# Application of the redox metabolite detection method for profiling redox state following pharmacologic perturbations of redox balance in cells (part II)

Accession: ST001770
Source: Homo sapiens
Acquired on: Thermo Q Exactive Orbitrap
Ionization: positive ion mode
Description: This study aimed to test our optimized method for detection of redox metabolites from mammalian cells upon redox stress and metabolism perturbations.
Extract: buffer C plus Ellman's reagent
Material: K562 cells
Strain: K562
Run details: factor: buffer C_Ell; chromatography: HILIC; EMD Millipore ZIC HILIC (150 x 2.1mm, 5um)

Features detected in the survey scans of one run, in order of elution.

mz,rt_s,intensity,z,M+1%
170.129,496,6.0e4,-,-
70.888,496,5.7e4,-,-
90.055,498,6.3e5,-,-
211.947,498,4.4e5,-,-
120.011,498,4.4e5,-,-
70.777,498,4.3e5,-,-
262.128,498,4.3e5,-,-
70.776,498,2.9e5,-,-
255.072,498,2.6e5,-,-
322.997,498,1.8e5,-,-
183.964,498,1.8e5,-,-
185.968,498,1.7e5,-,-
151.096,498,1.4e5,-,-
79.750,498,1.2e5,-,-
531.051,498,1.2e5,-,-
976.969,498,1.1e5,-,-
218.048,498,9.7e4,-,-
122.027,498,9.6e4,-,-
181.990,498,9.5e4,-,-
488.357,498,8.6e4,-,-
131.118,498,7.7e4,-,-
272.999,500,8.4e5,-,-
229.957,500,7.8e5,1,8
318.985,500,7.5e5,-,-
681.968,500,2.5e5,-,-
165.996,500,2.3e5,-,-
332.075,500,1.4e5,-,-
139.975,500,1.3e5,-,-
305.001,500,7.1e4,-,-
319.020,502,5.3e5,-,-
264.107,502,5.0e5,-,-
260.160,502,2.9e5,-,-
106.086,502,2.8e5,-,-
344.993,502,1.9e5,-,-
235.092,502,1.8e5,-,-
391.128,502,1.6e5,-,-
391.218,502,1.3e5,-,-
301.978,502,1.2e5,-,-
330.128,502,1.1e5,-,-
680.965,505,1.1e6,-,-
